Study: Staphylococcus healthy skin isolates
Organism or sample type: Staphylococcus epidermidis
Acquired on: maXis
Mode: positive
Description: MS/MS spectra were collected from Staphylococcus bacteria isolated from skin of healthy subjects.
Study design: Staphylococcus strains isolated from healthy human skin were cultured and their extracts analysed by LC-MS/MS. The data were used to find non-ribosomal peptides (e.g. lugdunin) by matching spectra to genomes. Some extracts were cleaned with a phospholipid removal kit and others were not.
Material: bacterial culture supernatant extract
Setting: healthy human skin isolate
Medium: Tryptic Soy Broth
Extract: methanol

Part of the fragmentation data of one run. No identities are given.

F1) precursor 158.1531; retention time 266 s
strong (>30%): 158.154
medium (5-30%): 132.077

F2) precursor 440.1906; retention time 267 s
strong (>30%): 280.142 308.138
medium (5-30%): 167.060 185.068 186.071 213.062 229.152 281.149 308.057 308.099 309.140 310.149
weak (<5%): 117.071 223.099 223.120 256.118 307.931 326.211

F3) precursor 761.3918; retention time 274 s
strong (>30%): 229.156 236.141 244.132 245.109 344.180 397.167 416.966 588.301 589.300 648.317 758.406 759.406 761.400
medium (5-30%): 217.132 505.253 533.219 551.230 617.294

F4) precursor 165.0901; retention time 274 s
strong (>30%): 120.083 165.092
medium (5-30%): 123.045 148.078 161.996

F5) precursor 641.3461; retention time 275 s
strong (>30%): 344.182
medium (5-30%): 195.105 199.107 211.130 227.106 229.117 229.158 247.125 255.111 342.182 345.177 346.188 356.194 375.238 455.270 486.272 583.313 583.336

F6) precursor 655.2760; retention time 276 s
strong (>30%): 655.278
medium (5-30%): 244.128 245.113 360.174 464.216 523.231 524.234 537.246 582.197 596.263 597.270 615.915 652.410
weak (<5%): 116.058 191.134 227.096 261.039 314.177

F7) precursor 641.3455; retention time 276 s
strong (>30%): 344.173 583.308
medium (5-30%): 156.100 212.069 215.138 227.096 229.065 229.122 230.109 231.146 245.118 328.191 345.163 417.040 482.301 531.261 555.358 603.326

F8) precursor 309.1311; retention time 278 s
strong (>30%): 269.111 309.130
medium (5-30%): 81.072 121.066 182.080 215.841 231.156 244.020 263.009 267.121 268.759 291.189 304.930 307.188 307.270
weak (<5%): 104.094

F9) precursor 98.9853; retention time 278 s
strong (>30%): 98.981
weak (<5%): 98.347

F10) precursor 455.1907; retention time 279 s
strong (>30%): 280.142 308.138
medium (5-30%): 89.079 116.064 155.082 167.062 185.074 196.055 244.141 249.135 281.117 284.860 287.903 308.113 309.143 323.093 403.118 455.187

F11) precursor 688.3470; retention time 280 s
strong (>30%): 183.147 211.145 229.154 326.203 335.144 336.150 363.137 440.250 460.192 573.290 688.350
medium (5-30%): 102.053 174.113 212.159 268.078 342.123 396.706 495.255

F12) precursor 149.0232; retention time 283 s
strong (>30%): 121.020 149.023

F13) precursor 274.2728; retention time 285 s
strong (>30%): 274.269
medium (5-30%): 86.048 93.022 147.118 233.126 234.133 256.258

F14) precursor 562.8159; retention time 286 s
strong (>30%): 171.151 199.141 245.124 344.181
medium (5-30%): 86.098 118.072 187.100 189.016 229.121 314.188 321.074 328.192 342.183 343.183 365.204 397.231 419.106 556.356

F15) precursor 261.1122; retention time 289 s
strong (>30%): 261.112
medium (5-30%): 102.054 107.045 155.075 197.135 205.994 233.123 234.125 239.022 243.183 249.010 259.256

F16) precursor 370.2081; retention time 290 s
strong (>30%): 206.055 229.151 273.131
medium (5-30%): 102.058 117.059 162.065 188.041 213.197 229.098 230.159 231.137 240.100 274.113 287.063 301.133 327.182 349.868 368.212

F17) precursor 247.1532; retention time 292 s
strong (>30%): 145.076 173.083 247.156
medium (5-30%): 89.019 117.020 120.036 124.091 145.053 155.073 173.057 191.089 207.103

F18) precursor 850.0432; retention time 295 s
strong (>30%): 808.005 850.045
medium (5-30%): 226.133 227.942 245.937 248.914 277.167 278.093 284.187 311.059 329.097 481.147 499.009 513.243 597.022 761.858 808.965 809.010

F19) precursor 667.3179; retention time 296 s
strong (>30%): 264.113 292.107
medium (5-30%): 265.116 293.108
weak (<5%): 167.061 195.051 213.063

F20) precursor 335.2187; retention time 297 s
strong (>30%): 189.116 335.216
medium (5-30%): 221.027 229.159 230.109 264.112 272.073 273.163 290.155
weak (<5%): 170.930

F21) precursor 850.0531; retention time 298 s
strong (>30%): 808.003
medium (5-30%): 153.091 227.135 228.899 245.114 261.127 263.141 280.166 300.121 324.167 345.184 372.129 399.999 431.953 440.268 748.309 807.833 809.014

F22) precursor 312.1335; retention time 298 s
strong (>30%): 167.063 266.128
medium (5-30%): 104.053 142.948 185.061 186.075 194.066 195.053 199.098 213.065 221.113 228.026 251.161 266.076 267.118 268.131 274.997 293.175

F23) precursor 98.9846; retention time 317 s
strong (>30%): 98.984
medium (5-30%): 86.855

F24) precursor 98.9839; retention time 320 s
strong (>30%): 98.984

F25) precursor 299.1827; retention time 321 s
strong (>30%): 299.184
medium (5-30%): 101.046 105.074 149.129 193.092 200.153 239.136 239.171 239.240 253.154 253.183 257.248 289.119 297.163
weak (<5%): 297.214

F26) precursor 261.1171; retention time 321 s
strong (>30%): 261.117
medium (5-30%): 98.061 142.952 146.025 229.029 252.897 259.164

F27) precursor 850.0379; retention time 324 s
strong (>30%): 808.011
medium (5-30%): 233.100 319.926 320.909 330.918 332.170 338.121 339.948 351.064 355.947 417.008 422.250 437.754 541.162 543.918 605.284 675.987 807.882

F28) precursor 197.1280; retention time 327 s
strong (>30%): 197.131
medium (5-30%): 169.133
weak (<5%): 97.092 98.062 105.030 141.143

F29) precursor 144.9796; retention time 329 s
strong (>30%): 121.967 144.983
medium (5-30%): 86.038 98.090 121.922 131.958

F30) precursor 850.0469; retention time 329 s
strong (>30%): 807.970 808.018 850.058
medium (5-30%): 182.862 187.103 201.121 236.968 245.937 330.841 425.101 446.121 549.314 591.062 598.204 620.147 655.970 675.962 808.931

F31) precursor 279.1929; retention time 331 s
strong (>30%): 279.192
medium (5-30%): 82.948 149.020 159.091 204.093 238.161 254.067 277.172
weak (<5%): 152.095

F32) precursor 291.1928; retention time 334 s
strong (>30%): 291.191
medium (5-30%): 82.025 110.073 129.068 185.155 201.118 213.042 247.029 259.013 271.281 289.158

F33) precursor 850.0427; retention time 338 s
strong (>30%): 808.013 850.031
medium (5-30%): 230.095 273.114 289.010 306.150 337.939 392.202 427.013 439.212 521.951 539.392 564.969 635.987 807.862 807.930 808.931 808.988

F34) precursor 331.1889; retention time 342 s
strong (>30%): 331.191
medium (5-30%): 82.026 184.096 231.078 233.145 267.231 287.124 290.113 303.118 313.248 329.153 329.329

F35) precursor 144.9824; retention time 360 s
strong (>30%): 121.968 144.986
medium (5-30%): 103.958

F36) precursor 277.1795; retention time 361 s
strong (>30%): 165.061 221.119
medium (5-30%): 135.116 137.050 155.089 161.099 162.090 165.039 166.050 175.104 179.073 179.104 203.105 221.082 222.113 248.891 259.173

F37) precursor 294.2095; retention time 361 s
strong (>30%): 98.128 113.136 164.940 167.824 176.013 247.171 253.990 264.256 277.227

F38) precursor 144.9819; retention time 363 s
strong (>30%): 121.968 144.979
medium (5-30%): 103.955 113.055 131.962 140.031

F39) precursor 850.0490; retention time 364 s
strong (>30%): 807.995 809.001
medium (5-30%): 230.936 257.955 279.056 295.903 332.795 395.266 409.940 450.436 470.972 524.450 543.980 601.322 616.050 717.414 789.093 809.974

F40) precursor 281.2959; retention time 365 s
strong (>30%): 281.292
medium (5-30%): 209.182 239.234 262.110 263.161
weak (<5%): 214.865

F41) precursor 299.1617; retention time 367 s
strong (>30%): 95.083 188.104 239.201 239.240 240.999 257.245 271.881 276.263 279.197 295.088 297.140 297.172

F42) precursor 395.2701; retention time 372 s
strong (>30%): 198.856 221.041 293.172 316.307 338.335 393.298
medium (5-30%): 327.171 331.212 393.249

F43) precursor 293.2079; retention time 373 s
strong (>30%): 293.209
medium (5-30%): 209.045 220.949 235.096 277.204 291.226

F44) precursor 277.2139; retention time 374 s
strong (>30%): 277.216
medium (5-30%): 158.994 180.890 221.119 233.131

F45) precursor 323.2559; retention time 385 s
strong (>30%): 323.253
medium (5-30%): 90.090 125.977 163.136 283.238 296.985
weak (<5%): 203.179

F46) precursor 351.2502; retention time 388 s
strong (>30%): 99.065 105.080 123.924 181.058 227.118 230.129 289.083 290.177 292.126 293.221 295.145 315.168 315.199 349.279
medium (5-30%): 307.060 315.699 327.223 332.728

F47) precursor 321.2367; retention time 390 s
strong (>30%): 321.235
weak (<5%): 254.897 262.907 277.082 319.173

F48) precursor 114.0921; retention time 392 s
strong (>30%): 114.091
medium (5-30%): 113.955 114.058

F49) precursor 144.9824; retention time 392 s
strong (>30%): 121.968 144.981
medium (5-30%): 84.960 102.892 103.945 109.027 121.923 121.940 123.947 123.964 131.918 131.963 132.957

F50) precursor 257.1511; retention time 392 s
strong (>30%): 257.147
medium (5-30%): 123.112 144.079 163.073 193.974 197.132 215.209 219.061 222.881 239.234 240.259 250.882 255.234

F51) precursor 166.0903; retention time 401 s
strong (>30%): 166.092
medium (5-30%): 107.942 120.080 124.087 125.980 148.071 149.029

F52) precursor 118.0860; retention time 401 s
strong (>30%): 118.086
medium (5-30%): 77.938

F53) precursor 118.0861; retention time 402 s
strong (>30%): 118.084
medium (5-30%): 80.931
weak (<5%): 91.006

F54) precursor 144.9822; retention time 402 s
strong (>30%): 121.967 144.980
medium (5-30%): 86.064 123.966 131.963
weak (<5%): 115.053 121.935

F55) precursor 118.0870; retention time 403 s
strong (>30%): 118.085
medium (5-30%): 76.821

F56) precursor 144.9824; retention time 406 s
strong (>30%): 121.968 144.980
medium (5-30%): 89.059 103.956
weak (<5%): 131.960

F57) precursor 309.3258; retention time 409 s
strong (>30%): 309.327
medium (5-30%): 80.948 142.938 151.947 193.103 249.108

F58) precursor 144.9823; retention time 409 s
strong (>30%): 103.955 121.966 131.964 144.981
medium (5-30%): 105.949 123.905 123.931 123.967 131.937

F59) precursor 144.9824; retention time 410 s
strong (>30%): 121.966 144.981
medium (5-30%): 102.056 122.971 123.967 131.953
weak (<5%): 103.955

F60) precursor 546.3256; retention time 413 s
strong (>30%): 263.046 319.099 375.162 376.172 431.233 487.296 488.298
medium (5-30%): 262.199 262.993 263.023 263.968 264.051 281.020 320.109 337.103 487.201 497.226 506.309

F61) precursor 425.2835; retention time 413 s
strong (>30%): 125.131 189.109 224.074 242.879 244.127 309.116 328.296 358.873 363.158 365.108 369.202 388.311 401.835 407.297 414.045 423.240
medium (5-30%): 137.954 364.986

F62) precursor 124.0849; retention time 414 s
strong (>30%): 124.088
medium (5-30%): 122.966 123.956 124.038 124.054

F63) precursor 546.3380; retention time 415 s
strong (>30%): 263.045 319.099 375.173 487.295 488.296
medium (5-30%): 118.052 119.087 319.062 320.115 334.799 376.168 431.230 432.237 433.243 487.213 488.251 509.281 546.335

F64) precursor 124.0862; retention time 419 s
strong (>30%): 124.088
medium (5-30%): 123.093
weak (<5%): 124.183 124.360

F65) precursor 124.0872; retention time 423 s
strong (>30%): 124.086
medium (5-30%): 115.966

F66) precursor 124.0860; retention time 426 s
strong (>30%): 124.086
medium (5-30%): 123.079 123.962 124.031

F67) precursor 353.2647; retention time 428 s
strong (>30%): 142.952 147.075 194.094 195.087 238.223 259.100 279.092 313.222 313.310 317.081 329.327 330.305 331.113 331.308 332.295 335.282 351.250
medium (5-30%): 230.133

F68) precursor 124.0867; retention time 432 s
strong (>30%): 124.084
medium (5-30%): 115.968

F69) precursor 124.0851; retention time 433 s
strong (>30%): 124.086
medium (5-30%): 124.032 124.214

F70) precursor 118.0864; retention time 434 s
strong (>30%): 118.085
weak (<5%): 113.759

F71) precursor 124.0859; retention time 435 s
strong (>30%): 124.085
medium (5-30%): 105.951

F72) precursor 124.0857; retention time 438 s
strong (>30%): 124.084
medium (5-30%): 116.968

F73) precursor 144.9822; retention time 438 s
strong (>30%): 121.968 144.981
medium (5-30%): 103.954 122.966 131.965
weak (<5%): 105.955 123.973

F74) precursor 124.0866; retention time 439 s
strong (>30%): 124.088
medium (5-30%): 83.059
